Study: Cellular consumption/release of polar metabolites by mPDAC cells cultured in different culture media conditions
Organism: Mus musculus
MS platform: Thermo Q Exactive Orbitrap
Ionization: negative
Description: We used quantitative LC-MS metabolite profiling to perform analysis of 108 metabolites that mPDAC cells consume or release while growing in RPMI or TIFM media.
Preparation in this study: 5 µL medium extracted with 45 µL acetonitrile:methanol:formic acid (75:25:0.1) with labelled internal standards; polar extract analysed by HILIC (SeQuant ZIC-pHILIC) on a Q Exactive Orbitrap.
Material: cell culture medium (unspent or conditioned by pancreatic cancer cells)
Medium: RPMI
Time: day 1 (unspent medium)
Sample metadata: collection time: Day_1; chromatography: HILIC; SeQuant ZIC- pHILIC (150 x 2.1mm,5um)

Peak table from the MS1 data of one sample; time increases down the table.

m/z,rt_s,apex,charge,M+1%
164.048,165,4.7e4,-,-
171.013,165,3.3e4,-,-
241.075,165,2.3e4,-,-
137.988,165,1.8e4,-,-
154.949,167,7.6e4,-,-
91.023,167,5.8e4,-,-
310.904,167,3.0e4,-,-
137.992,167,2.3e4,-,-
147.031,167,1.9e4,-,-
360.891,167,1.7e4,-,-
159.527,168,3.2e4,-,-
182.962,168,2.8e4,-,-
174.988,168,2.4e4,-,-
237.952,168,1.7e4,-,-
156.068,169,2.3e4,-,-
138.971,169,2.2e4,-,-
350.863,171,7.2e4,-,-
335.021,171,1.9e4,-,-
340.995,171,1.9e4,-,-
220.938,173,3.8e4,-,-
115.004,173,3.6e4,-,-
178.967,173,2.5e4,-,-
192.913,174,1.2e5,-,-
420.858,174,2.3e4,-,-
158.083,174,2.2e4,-,-
313.933,174,1.8e4,-,-
139.065,175,7.1e4,-,-
307.122,175,3.0e4,-,-
499.153,175,2.7e4,-,-
297.296,175,1.7e4,-,-
235.955,176,1.3e5,-,-
545.028,176,5.5e4,1,34
335.905,176,2.7e4,-,-
194.898,176,1.8e4,-,-
76.971,177,1.1e5,-,-
274.882,177,5.2e4,-,-
165.021,177,2.8e4,-,-
178.052,179,4.4e4,-,-
398.876,179,3.1e4,-,-
337.901,179,2.5e4,-,-
206.952,179,2.3e4,-,-
351.863,179,2.2e4,-,-
485.137,179,2.0e4,-,-
254.884,181,5.2e4,-,-
162.961,181,3.6e4,-,-
194.057,181,2.6e4,-,-
80.966,182,4.1e4,-,-
176.896,182,1.9e4,-,-
126.906,182,1.9e4,-,-
137.941,184,3.0e4,-,-
96.978,185,1.3e5,-,-
163.989,185,2.1e4,-,-
94.984,187,3.1e4,-,-
451.257,188,1.8e4,-,-
199.956,188,1.7e4,-,-
638.107,190,2.7e4,-,-
104.004,190,2.2e4,-,-
106.004,190,1.9e4,-,-
197.105,191,1.2e5,-,-
335.031,191,2.1e4,-,-
159.587,191,2.0e4,-,-
159.528,192,3.2e4,-,-
74.999,192,2.0e4,-,-
638.117,193,2.6e4,-,-
115.922,194,3.3e4,-,-
94.984,194,2.6e4,-,-
379.912,194,1.9e4,-,-
188.988,196,6.5e4,-,-
98.950,196,2.6e4,-,-
242.963,196,2.5e4,-,-
75.026,197,2.0e4,-,-
423.940,197,2.0e4,-,-
75.007,198,1.4e5,-,-
75.016,198,5.3e4,-,-
141.925,198,4.2e4,-,-
127.062,198,3.9e4,-,-
139.977,198,2.8e4,-,-
335.049,198,2.2e4,-,-
77.014,199,1.3e5,-,-
294.182,199,1.9e4,-,-
380.908,201,3.0e4,-,-
75.001,201,3.0e4,-,-
94.978,201,2.8e4,-,-
86.000,202,4.4e4,-,-
164.985,202,3.7e4,-,-
159.531,202,3.6e4,-,-
257.927,202,2.3e4,-,-
865.185,202,1.9e4,-,-
75.015,203,4.2e4,-,-
281.251,203,3.4e4,-,-
424.041,203,2.9e4,-,-
248.082,204,3.0e4,-,-
133.924,205,3.4e4,-,-
104.004,205,2.6e4,-,-
341.182,205,2.1e4,-,-
171.104,205,2.0e4,-,-
211.099,205,2.0e4,-,-
199.009,205,1.8e4,-,-
163.114,207,1.4e5,1,14
154.088,207,1.3e5,-,-
